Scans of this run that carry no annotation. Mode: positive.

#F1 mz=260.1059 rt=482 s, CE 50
strong (>30%): 201.0928
medium (5-30%): 142.0195 84.1472 60.0810

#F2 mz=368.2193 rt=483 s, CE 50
strong (>30%): 362.0849 84.4131 238.3142

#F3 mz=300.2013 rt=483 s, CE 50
strong (>30%): 138.3518 273.5211 153.7769 59.8194 93.3565

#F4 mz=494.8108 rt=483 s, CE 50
strong (>30%): 66.2402 85.9700 269.3582

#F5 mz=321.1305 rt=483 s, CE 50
strong (>30%): 101.4629 78.6880 55.2126 154.1297 87.0553 51.3261 76.7443

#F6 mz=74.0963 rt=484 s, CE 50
strong (>30%): 74.0963
medium (5-30%): 46.0650

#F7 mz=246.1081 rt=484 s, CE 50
strong (>30%): 93.9886 147.4230 106.7739 78.4585 189.5543 116.2836 58.3228 102.3566

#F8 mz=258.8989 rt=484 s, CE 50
strong (>30%): 185.0591 183.0425 202.0263 233.0759

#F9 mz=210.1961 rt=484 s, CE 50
strong (>30%): 188.8746 64.0472 139.1231 155.1526 78.8707 61.9435 84.0639 191.9317 177.9617 54.0642 111.0694 53.9318 82.0227 171.9808

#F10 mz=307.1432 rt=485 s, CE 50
strong (>30%): 261.1372 187.0530 185.0383
medium (5-30%): 259.1220 203.0495 175.0293 187.0343 135.9488

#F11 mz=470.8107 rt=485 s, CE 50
strong (>30%): 314.9529 99.0991 189.0323 351.6517

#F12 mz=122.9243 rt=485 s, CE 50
strong (>30%): 76.0940 80.0495
medium (5-30%): 59.0677 79.0678 42.0159

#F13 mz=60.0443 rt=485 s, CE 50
strong (>30%): 60.0443 43.0178
weak (<5%): 42.0339

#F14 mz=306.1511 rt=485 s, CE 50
strong (>30%): 260.1441 186.0623 114.0419 163.1304 194.1558 185.0594

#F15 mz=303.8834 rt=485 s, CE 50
strong (>30%): 91.0541 58.0650
medium (5-30%): 212.2375

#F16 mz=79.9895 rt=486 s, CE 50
strong (>30%): 53.4581 48.4442 49.6452 52.0815 49.6842

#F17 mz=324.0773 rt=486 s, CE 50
strong (>30%): 222.0463 135.0229 285.7672 220.2812

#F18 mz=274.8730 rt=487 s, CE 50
strong (>30%): 122.9243 175.8928 182.2063 230.2832

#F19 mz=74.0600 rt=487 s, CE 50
strong (>30%): 46.0650
medium (5-30%): 74.0602

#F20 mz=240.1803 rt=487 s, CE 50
strong (>30%): 86.3680 92.2697 57.3409 109.4656 51.2160 103.3984 125.7505

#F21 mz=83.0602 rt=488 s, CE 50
strong (>30%): 42.0337 83.0602

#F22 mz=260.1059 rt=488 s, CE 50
strong (>30%): 201.0933
medium (5-30%): 142.0199 60.0807 131.0507

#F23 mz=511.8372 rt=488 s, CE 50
strong (>30%): 56.2658 264.7743 184.6667 61.2367

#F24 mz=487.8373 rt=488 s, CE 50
strong (>30%): 199.0194 262.5428

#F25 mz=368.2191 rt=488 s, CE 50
strong (>30%): 201.8841 97.6087

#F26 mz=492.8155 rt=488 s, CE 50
strong (>30%): 205.1355 142.2014 145.4090

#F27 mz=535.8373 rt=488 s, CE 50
strong (>30%): 378.2617 246.0291 398.9577 208.0583 64.0476 165.8142

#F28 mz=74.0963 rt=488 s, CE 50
strong (>30%): 74.0963
medium (5-30%): 46.0650

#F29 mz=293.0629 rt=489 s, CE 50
strong (>30%): 176.4733 177.8640 137.4966 57.7908 136.6782 59.1899 63.7673 112.1910 88.0584 55.3878

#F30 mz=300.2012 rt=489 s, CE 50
strong (>30%): 85.7652 96.5213 75.1827 200.7630 146.2737 54.8139

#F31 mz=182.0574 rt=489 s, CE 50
strong (>30%): 139.1232 111.0918 97.0764 58.3733 50.5105 47.7828 95.2768 163.2681 51.1263 47.2354 95.7669

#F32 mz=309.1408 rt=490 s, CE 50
strong (>30%): 59.0492 55.2833 235.8291

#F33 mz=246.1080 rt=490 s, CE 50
strong (>30%): 206.6304 55.8763 94.7878 63.0221 70.7610 240.8918 55.7328 185.3886 67.1093 68.1310

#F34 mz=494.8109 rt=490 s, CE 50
strong (>30%): 91.7458 216.4032 151.1609 74.2564 95.2986

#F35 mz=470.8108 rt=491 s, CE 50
strong (>30%): 89.5675 56.6666 102.6804 70.5581 50.1508 61.2734 62.3730 465.6257 188.9734 50.3337 63.1507 59.8559 196.6344 269.6239

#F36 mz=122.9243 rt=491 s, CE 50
strong (>30%): 80.0494 76.0942
medium (5-30%): 74.0846

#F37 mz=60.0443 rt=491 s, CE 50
strong (>30%): 60.0443 43.0178
weak (<5%): 42.0337

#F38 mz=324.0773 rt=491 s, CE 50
strong (>30%): 145.7791 278.4270 235.6885 60.0361 222.0461 51.8269 146.7422 177.1677 279.4086

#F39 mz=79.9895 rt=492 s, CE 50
strong (>30%): 59.7714 49.1782 54.2619

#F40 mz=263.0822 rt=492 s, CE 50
strong (>30%): 213.6170 263.0806 121.7664

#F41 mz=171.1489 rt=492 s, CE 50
strong (>30%): 46.0652 72.0444 55.0542 171.1514 89.0707
medium (5-30%): 54.8952 133.1685

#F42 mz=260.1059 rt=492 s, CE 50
strong (>30%): 201.0919
medium (5-30%): 77.6635 73.2107 149.7796 89.3045 58.8092

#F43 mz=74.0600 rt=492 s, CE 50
strong (>30%): 46.0650
medium (5-30%): 74.0600

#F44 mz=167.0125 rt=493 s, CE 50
strong (>30%): 84.9598 41.4825 99.1775 151.2042 79.2389

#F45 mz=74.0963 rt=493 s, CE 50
strong (>30%): 74.0963
medium (5-30%): 46.0650

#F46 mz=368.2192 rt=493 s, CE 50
strong (>30%): 137.1682 89.5592 162.3498 68.8585 81.0089 64.0426

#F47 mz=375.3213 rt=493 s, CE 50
strong (>30%): 244.4266 73.3465 221.4253 254.0060 188.9823 126.7615

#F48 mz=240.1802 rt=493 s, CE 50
strong (>30%): 144.7049 54.3991 157.4086 122.8804

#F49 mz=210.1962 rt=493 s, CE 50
strong (>30%): 139.1232 109.9398 144.9133 145.0579

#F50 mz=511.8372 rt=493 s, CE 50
strong (>30%): 142.5789 157.3799

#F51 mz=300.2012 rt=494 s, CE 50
strong (>30%): 61.0741

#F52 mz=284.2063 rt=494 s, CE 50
strong (>30%): 85.9082 112.7025 165.3250 61.5166 228.5558

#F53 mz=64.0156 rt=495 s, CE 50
strong (>30%): 45.6396 52.1236 54.0944

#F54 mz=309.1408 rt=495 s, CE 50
strong (>30%): 59.0492 148.8383 268.0813 97.0054

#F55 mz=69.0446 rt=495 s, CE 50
strong (>30%): 69.0446
medium (5-30%): 57.8520

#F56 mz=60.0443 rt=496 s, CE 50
strong (>30%): 60.0443 43.0178
weak (<5%): 42.0337

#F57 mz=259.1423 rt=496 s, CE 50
strong (>30%): 167.0731 101.9226 249.7583 68.9808

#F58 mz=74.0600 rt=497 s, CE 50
strong (>30%): 46.0650

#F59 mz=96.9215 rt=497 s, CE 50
strong (>30%): 76.9003 80.6372 60.4142 55.5211

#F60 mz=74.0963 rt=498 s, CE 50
strong (>30%): 74.0964
medium (5-30%): 46.0651

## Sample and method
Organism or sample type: Homo sapiens (uninfected)
Mass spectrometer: Thermo Orbitrap Exploris 240
Treatment: vehicle (DMSO)
Time: 8 h
Material: red blood cells
Health: uninfected
Sample: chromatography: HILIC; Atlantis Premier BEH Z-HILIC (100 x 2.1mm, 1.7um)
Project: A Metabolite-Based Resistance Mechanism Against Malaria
